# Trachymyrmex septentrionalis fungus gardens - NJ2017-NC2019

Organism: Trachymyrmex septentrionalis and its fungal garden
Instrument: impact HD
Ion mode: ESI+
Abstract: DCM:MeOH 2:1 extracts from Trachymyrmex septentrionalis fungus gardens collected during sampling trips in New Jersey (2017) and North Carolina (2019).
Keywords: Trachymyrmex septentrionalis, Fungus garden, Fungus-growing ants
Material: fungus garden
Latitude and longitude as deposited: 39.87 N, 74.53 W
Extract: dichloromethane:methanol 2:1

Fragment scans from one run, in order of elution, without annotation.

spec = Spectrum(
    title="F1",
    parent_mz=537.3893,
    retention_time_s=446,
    peaks=[(505.3612, 1000), (506.3653, 439), (537.3878, 410), (534.4650, 244), (256.2514, 171), (311.2811, 157), (282.2639, 145), (535.4662, 124), (283.2498, 89), (284.2887, 89), (534.3879, 71), (262.2380, 61), (274.2622, 59), (535.2739, 58), (97.0665, 54), (499.3747, 49), (208.1889, 48), (535.4220, 47), (149.1039, 45), (535.3586, 45), (264.2505, 43), (284.9985, 41), (389.3389, 41), (445.3405, 41), (535.3065, 41), (309.1567, 40), (355.0615, 39), (478.4944, 38), (119.0580, 37), (491.4591, 36), (507.3738, 36)]
)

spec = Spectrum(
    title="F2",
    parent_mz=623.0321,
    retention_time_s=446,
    peaks=[(540.0034, 1000), (623.0319, 990), (477.9847, 378), (558.0153, 289), (393.9630, 218), (475.9894, 205), (455.9823, 192), (413.9716, 143), (415.9665, 130), (331.9424, 120), (351.9507, 96), (541.0051, 93), (289.9297, 73), (457.9787, 66), (290.9150, 61), (373.9523, 44), (269.9219, 44), (353.9461, 43), (287.9333, 40), (333.9386, 39), (621.4485, 39), (395.9599, 39), (291.9246, 39)]
)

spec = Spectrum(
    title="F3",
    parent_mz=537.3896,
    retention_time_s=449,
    peaks=[(505.3595, 1000), (534.4667, 398), (256.2463, 344), (537.3894, 328), (506.3665, 303), (282.2648, 240), (262.2356, 239), (311.2834, 199), (283.2484, 143), (535.3844, 127), (534.4052, 110), (535.4713, 110), (535.3229, 99), (109.0695, 98), (507.3572, 97), (284.2772, 88), (237.0891, 77), (107.0549, 76), (264.2569, 58), (208.1895, 54)]
)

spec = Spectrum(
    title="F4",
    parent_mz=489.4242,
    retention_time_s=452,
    peaks=[(489.4237, 1000), (487.4078, 295), (487.3625, 63), (487.3185, 24), (95.0528, 17), (486.4250, 15), (109.0708, 14), (83.0518, 13), (486.3582, 13), (447.3571, 12)]
)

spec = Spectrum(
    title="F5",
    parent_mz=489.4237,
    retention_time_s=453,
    peaks=[(489.4242, 1000), (487.4074, 328), (487.3367, 19), (486.3988, 11), (486.5007, 9), (95.0514, 9), (487.2608, 8), (107.0578, 7), (193.0624, 7)]
)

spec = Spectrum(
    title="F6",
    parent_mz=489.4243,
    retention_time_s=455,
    peaks=[(489.4234, 1000), (487.4077, 270), (487.3514, 19), (487.3138, 11), (123.0078, 6)]
)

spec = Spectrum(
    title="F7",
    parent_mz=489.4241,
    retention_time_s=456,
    peaks=[(489.4230, 1000), (487.4085, 310)]
)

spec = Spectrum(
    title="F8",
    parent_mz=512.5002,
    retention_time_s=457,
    peaks=[(180.1508, 1000), (283.2468, 911), (481.3660, 797), (256.2488, 669), (512.5031, 520), (208.1850, 275), (415.4215, 224), (95.0527, 213), (432.4478, 185), (198.1619, 184), (111.0879, 180), (482.3685, 175), (109.0702, 170), (175.1266, 163), (121.0732, 153), (257.2457, 145), (135.0889, 144), (123.0866, 131), (510.5042, 126), (97.0674, 122), (81.0357, 113), (509.2569, 112), (509.4016, 107), (149.1061, 101), (193.1406, 100), (416.4367, 100), (119.0535, 98), (226.1987, 98), (413.4140, 97), (151.1189, 95), (414.4088, 95), (311.2799, 92), (133.0720, 90), (209.0589, 87), (509.4932, 84)]
)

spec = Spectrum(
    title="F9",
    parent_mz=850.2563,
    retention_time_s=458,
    peaks=[(355.0606, 1000), (356.0603, 369), (299.0490, 344), (371.0930, 337), (359.0195, 291), (429.0839, 252), (223.0459, 209), (357.0587, 171), (284.9953, 161), (360.0191, 116), (372.0913, 100), (281.0385, 96), (341.0082, 91), (430.0853, 88), (300.0499, 81), (373.0829, 75), (361.0173, 72), (431.0789, 68), (415.0293, 64), (445.1143, 56), (225.0269, 48), (358.0619, 48), (149.0176, 46), (446.1140, 46), (266.9881, 46), (224.0454, 43), (297.0695, 39), (167.0323, 38), (285.9996, 37), (73.0075, 34), (847.6311, 32), (239.0760, 32), (147.0398, 30), (301.0428, 27), (416.0308, 26), (343.0072, 25)]
)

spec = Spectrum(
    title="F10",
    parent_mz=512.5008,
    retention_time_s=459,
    peaks=[(481.3627, 1000), (256.2490, 609), (180.1519, 576), (512.5010, 454), (121.0716, 369), (283.2510, 324), (208.1826, 240), (415.4223, 240), (97.0686, 205), (431.4223, 178), (135.0875, 159), (109.0679, 145), (284.2504, 145), (111.0861, 139), (149.1067, 134), (432.4400, 119), (483.3741, 116), (413.4118, 108), (147.0899, 107), (257.2522, 106), (433.4331, 101), (163.1209, 99), (509.3510, 94), (95.0497, 93), (88.0409, 92), (482.3658, 91), (81.0335, 88), (474.4659, 84), (510.5020, 82), (179.1189, 81), (105.0386, 78), (509.2610, 77), (226.1973, 74), (122.0770, 67)]
)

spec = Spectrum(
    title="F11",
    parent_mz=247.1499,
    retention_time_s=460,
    peaks=[(124.0568, 1000), (148.0600, 163), (165.0903, 101), (125.0613, 73), (189.0936, 45), (107.0262, 37)]
)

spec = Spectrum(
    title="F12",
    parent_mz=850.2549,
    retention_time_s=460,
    peaks=[(355.0600, 1000), (299.0490, 361), (356.0607, 333), (371.0923, 324), (359.0172, 308), (284.9948, 255), (357.0593, 238), (429.0836, 224), (223.0438, 169), (430.0809, 138), (225.0234, 109), (281.0378, 105), (300.0503, 104), (297.0697, 104), (372.0930, 101), (445.1142, 99), (341.0073, 94), (360.0226, 93), (373.0839, 91), (167.0324, 89), (224.0456, 70), (342.0072, 70), (361.0132, 60), (149.0184, 59), (301.0482, 55), (847.5816, 52), (73.0105, 47), (286.9966, 47), (431.0802, 44), (91.0211, 43), (239.0796, 43), (847.6271, 42), (415.0279, 39), (221.0641, 39), (446.1125, 37), (266.9816, 36)]
)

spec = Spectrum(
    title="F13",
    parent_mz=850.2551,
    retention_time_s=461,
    peaks=[(355.0607, 1000), (356.0621, 449), (299.0482, 322), (359.0202, 279), (371.0922, 255), (284.9951, 215), (223.0441, 214), (372.0920, 211), (360.0200, 191), (847.6223, 184), (300.0491, 147), (357.0634, 139), (429.0880, 139), (341.0069, 133), (281.0341, 130), (297.0652, 127), (361.0206, 125), (266.9847, 89), (848.6334, 85), (184.0513, 76), (848.5823, 74), (241.0827, 72), (167.0320, 71), (846.6227, 68), (149.0153, 63), (342.0153, 59), (373.0820, 54)]
)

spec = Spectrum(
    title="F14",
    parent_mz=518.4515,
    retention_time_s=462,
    peaks=[(515.4027, 1000), (483.3771, 604), (516.4091, 512), (484.3798, 329), (485.3893, 48), (81.0326, 39), (499.5052, 36), (233.0990, 32), (207.0786, 31), (179.0470, 29)]
)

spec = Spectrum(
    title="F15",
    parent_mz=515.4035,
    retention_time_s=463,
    peaks=[(515.4040, 1000), (483.3759, 547), (484.3798, 191), (513.3890, 150), (283.2484, 94), (481.3594, 90), (256.2451, 84), (485.3836, 42), (512.5024, 36), (513.4993, 23), (482.3620, 20), (123.0126, 17), (123.0868, 14), (257.2518, 13), (228.2126, 12), (88.0387, 12), (311.2848, 12), (284.2529, 12), (383.1717, 12)]
)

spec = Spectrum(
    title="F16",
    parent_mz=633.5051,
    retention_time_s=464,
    peaks=[(631.4926, 1000), (633.5047, 604), (630.3834, 125), (319.2145, 101), (324.3478, 61), (630.5393, 55), (630.4828, 53), (375.2385, 51), (321.2263, 38), (631.3703, 37), (352.3834, 33), (630.5903, 30), (313.2618, 29), (377.2550, 29), (237.0910, 23), (193.0639, 22), (151.1202, 20)]
)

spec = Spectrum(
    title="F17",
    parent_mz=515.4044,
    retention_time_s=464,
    peaks=[(515.4040, 1000), (483.3765, 668), (484.3817, 202), (256.2481, 55), (283.2511, 40), (512.4971, 33), (485.3795, 28), (513.5085, 24), (513.3971, 17), (284.2475, 15)]
)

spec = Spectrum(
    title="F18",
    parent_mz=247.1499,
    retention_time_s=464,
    peaks=[(124.0571, 1000), (148.0600, 233), (165.0899, 101), (107.0284, 58), (83.0232, 32), (125.0615, 26)]
)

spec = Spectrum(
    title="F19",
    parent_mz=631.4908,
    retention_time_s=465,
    peaks=[(631.4899, 1000), (629.3727, 310), (319.2108, 91), (313.2608, 71), (629.5141, 51), (375.2435, 49), (629.4633, 44), (320.2129, 29), (321.2242, 26), (491.4397, 23), (149.1086, 20), (159.0902, 19), (299.0421, 19), (628.5700, 17), (137.0268, 15), (314.2639, 14), (376.2394, 14), (109.0697, 14), (339.1683, 14), (355.0595, 14), (151.1247, 13), (356.0592, 13)]
)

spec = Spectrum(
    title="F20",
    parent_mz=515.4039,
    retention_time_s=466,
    peaks=[(515.4047, 1000), (483.3770, 606), (484.3794, 212), (485.3837, 39), (256.2474, 25), (512.5005, 24), (283.2502, 20), (513.4988, 16), (501.3918, 12)]
)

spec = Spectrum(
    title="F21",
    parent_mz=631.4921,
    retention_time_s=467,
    peaks=[(631.4931, 1000), (629.3719, 381), (375.2432, 100), (319.2133, 100), (320.2162, 42), (313.2627, 33), (629.4815, 28), (356.0607, 26), (355.0592, 22), (321.2293, 16), (376.2437, 15), (629.6296, 12), (299.0464, 11), (628.4719, 11), (628.6058, 11), (352.3795, 10), (628.5161, 10), (337.2645, 10), (95.0521, 10), (225.0259, 10), (111.0471, 10), (261.1335, 9), (357.0550, 9), (377.2601, 9), (223.0423, 9), (237.0945, 9), (137.0703, 9), (314.2646, 9)]
)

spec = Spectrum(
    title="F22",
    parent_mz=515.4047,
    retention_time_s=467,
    peaks=[(515.4041, 1000), (483.3771, 604), (484.3808, 230), (485.3886, 28), (256.2490, 16), (283.2502, 15)]
)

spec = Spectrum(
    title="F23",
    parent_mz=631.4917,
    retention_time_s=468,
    peaks=[(631.4904, 1000), (629.3738, 236), (319.2125, 154), (375.2418, 57), (313.2618, 46), (320.2151, 31), (629.5126, 28), (629.5433, 25), (376.2456, 23), (195.1167, 19), (629.4716, 18), (491.4438, 17), (474.3115, 14), (586.4424, 12), (629.3093, 12), (223.0782, 11), (299.0517, 10), (356.0623, 10), (628.5081, 9), (149.1071, 8), (284.9938, 8), (355.0623, 8), (515.4045, 8), (530.3689, 8)]
)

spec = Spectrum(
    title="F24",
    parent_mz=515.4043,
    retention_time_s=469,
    peaks=[(515.4043, 1000), (483.3770, 612), (484.3806, 208), (485.3871, 39), (256.2478, 32), (283.2486, 24), (512.5004, 21), (471.4090, 16), (513.5005, 14)]
)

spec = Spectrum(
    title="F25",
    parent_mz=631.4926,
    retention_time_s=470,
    peaks=[(631.4901, 1000), (629.3738, 209), (319.2118, 149), (375.2426, 88), (320.2155, 51), (629.5097, 34), (376.2470, 32), (491.4383, 28), (313.2614, 24), (474.3084, 18), (321.2256, 17), (299.0499, 15), (530.3727, 15), (377.2506, 12), (628.5025, 12), (223.0449, 11), (225.0461, 11), (309.1513, 9), (475.3108, 9), (357.0630, 9), (586.4431, 8)]
)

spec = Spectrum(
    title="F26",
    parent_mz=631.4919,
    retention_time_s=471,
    peaks=[(631.4914, 1000), (319.2146, 162), (375.2415, 65), (320.2148, 64), (629.5120, 45), (629.4654, 43), (474.3070, 28), (530.3687, 26), (586.4310, 26), (321.2263, 24), (313.2673, 23), (629.3734, 23), (491.4456, 21), (300.0496, 18), (355.0592, 18), (475.3097, 18), (376.2466, 16), (411.3542, 15), (628.5527, 15), (95.0524, 13), (377.2555, 13), (352.1584, 12), (492.4514, 11), (628.3652, 11), (205.0632, 11), (284.9977, 11), (531.3740, 11), (359.0149, 10), (628.4709, 10), (135.0878, 10), (299.0471, 10), (614.5262, 9)]
)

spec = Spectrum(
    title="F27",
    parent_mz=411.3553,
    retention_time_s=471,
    peaks=[(411.3546, 1000), (135.0878, 134), (149.1068, 128), (175.0897, 126), (161.0710, 123), (109.0684, 122), (119.0556, 121), (107.0529, 95), (409.2115, 89), (137.1017, 86), (163.0885, 84), (145.0723, 73), (237.0930, 69), (275.2579, 67), (159.0942, 65), (149.0702, 63), (95.0513, 63), (97.0669, 63), (81.0331, 60), (133.0714, 60), (175.1235, 59), (157.0770, 59), (191.1586, 57), (147.0906, 53), (131.0587, 51), (147.0522, 50), (121.0320, 49), (121.0695, 49), (123.0108, 48), (203.1607, 47), (177.1389, 44), (93.0357, 41), (163.1229, 41), (111.0832, 40), (351.1640, 40), (293.1222, 39)]
)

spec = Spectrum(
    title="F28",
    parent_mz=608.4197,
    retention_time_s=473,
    peaks=[(608.4206, 1000), (606.5599, 187), (411.3559, 56), (605.4611, 52), (605.5414, 44), (195.0783, 39), (313.2629, 39), (491.4365, 39), (606.4666, 38), (605.5036, 35), (181.0624, 25), (605.4182, 24), (153.1003, 23), (437.1875, 21), (606.3972, 21), (69.0328, 21), (605.3195, 20), (279.2130, 19), (168.0358, 18), (353.1974, 17), (243.1946, 17), (413.3531, 17), (121.0694, 17), (123.0121, 17)]
)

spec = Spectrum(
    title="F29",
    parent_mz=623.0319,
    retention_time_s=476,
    peaks=[(623.0316, 1000), (540.0036, 879), (477.9856, 337), (558.0129, 302), (475.9903, 215), (393.9634, 185), (455.9841, 178), (413.9702, 150), (415.9668, 131), (541.0068, 118), (331.9418, 99), (351.9506, 67), (289.9291, 66), (620.7036, 60), (353.9485, 50), (457.9778, 49), (373.9554, 47), (478.9865, 46), (333.9362, 41), (329.9461, 40)]
)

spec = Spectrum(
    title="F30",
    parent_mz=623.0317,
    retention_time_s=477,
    peaks=[(623.0308, 1000), (540.0036, 991), (477.9859, 362), (558.0140, 356), (393.9635, 255), (475.9899, 239), (455.9816, 186), (331.9446, 147), (413.9702, 140), (415.9646, 139), (351.9488, 112), (541.0043, 100), (457.9771, 74), (290.9158, 65), (289.9299, 60), (353.9444, 53), (620.7047, 53), (245.9208, 43), (373.9553, 42), (395.9585, 41), (291.9218, 39), (287.9355, 39), (559.0162, 38)]
)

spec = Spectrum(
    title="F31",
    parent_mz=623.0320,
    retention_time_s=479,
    peaks=[(623.0309, 1000), (540.0041, 924), (477.9861, 374), (558.0151, 303), (475.9901, 249), (393.9633, 206), (455.9807, 181), (331.9427, 151), (415.9666, 143), (541.0060, 138), (413.9691, 130), (457.9789, 70), (351.9505, 61), (289.9290, 59), (620.7043, 55), (395.9599, 53), (373.9590, 49), (353.9449, 49), (269.9224, 48), (329.9494, 46), (478.9822, 43), (333.9401, 43), (287.9346, 39), (559.0148, 38), (291.9258, 37), (245.9198, 37)]
)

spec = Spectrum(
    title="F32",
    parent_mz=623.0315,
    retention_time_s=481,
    peaks=[(623.0327, 1000), (540.0037, 884), (477.9861, 352), (558.0143, 315), (393.9630, 234), (475.9904, 210), (455.9820, 206), (413.9715, 129), (415.9661, 129), (331.9423, 112), (541.0066, 98), (620.7075, 85), (457.9793, 81), (351.9489, 70), (478.9840, 57), (289.9298, 54), (269.9221, 49), (333.9362, 49), (287.9351, 45), (411.9751, 44), (559.0169, 43)]
)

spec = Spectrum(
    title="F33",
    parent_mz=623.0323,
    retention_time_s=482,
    peaks=[(623.0317, 1000), (540.0026, 834), (477.9846, 324), (558.0155, 270), (475.9889, 182), (393.9635, 170), (455.9842, 138), (415.9664, 118), (413.9697, 108), (331.9431, 89), (351.9496, 84), (541.0065, 71), (620.7059, 66), (457.9793, 66), (289.9277, 52), (353.9456, 46), (395.9617, 46), (291.9263, 41), (333.9383, 39), (269.9207, 38), (125.9629, 38)]
)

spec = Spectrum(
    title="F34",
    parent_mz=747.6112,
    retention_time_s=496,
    peaks=[(747.6157, 1000), (745.5746, 143), (744.6028, 60), (745.6506, 44), (686.4424, 40), (123.0135, 34), (433.3026, 33), (744.7476, 28), (349.1921, 27), (434.3131, 26), (495.2608, 26), (283.2492, 24), (337.2148, 24), (437.1852, 24), (88.0766, 23), (335.2095, 23), (709.3711, 23)]
)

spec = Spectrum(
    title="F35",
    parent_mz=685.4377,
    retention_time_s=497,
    peaks=[(685.4371, 1000)]
)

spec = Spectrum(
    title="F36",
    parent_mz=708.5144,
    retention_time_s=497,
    peaks=[(551.3275, 1000), (495.2620, 938), (607.3908, 928), (663.4533, 692), (552.3300, 482), (608.3936, 473), (664.4606, 357), (496.2641, 261), (439.1969, 161), (665.4554, 92), (553.3325, 83), (609.4017, 77), (497.2732, 74), (705.6033, 46), (706.5918, 33), (440.2006, 26), (706.4996, 25), (708.5057, 25), (384.1407, 24), (610.4039, 24), (666.4638, 21), (705.5179, 20)]
)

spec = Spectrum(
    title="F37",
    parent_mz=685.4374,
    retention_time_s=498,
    peaks=[(685.4369, 1000)]
)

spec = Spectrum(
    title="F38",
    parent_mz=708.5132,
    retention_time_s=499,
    peaks=[(607.3902, 1000), (551.3264, 957), (495.2626, 806), (663.4540, 667), (608.3946, 396), (664.4573, 374), (552.3289, 356), (496.2667, 275), (439.1978, 136), (665.4582, 94), (609.3997, 82), (553.3333, 63), (497.2710, 48), (705.6073, 46), (440.2010, 36), (708.5146, 31), (706.5948, 27)]
)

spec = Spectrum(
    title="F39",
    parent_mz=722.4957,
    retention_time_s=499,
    peaks=[(685.4371, 1000), (686.4406, 290), (551.3266, 145), (495.2628, 125), (607.3921, 121), (663.4562, 82), (608.3943, 62), (552.3304, 59), (496.2645, 46), (664.4567, 39), (439.1971, 24)]
)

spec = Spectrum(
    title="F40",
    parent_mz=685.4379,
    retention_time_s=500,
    peaks=[(685.4378, 1000)]
)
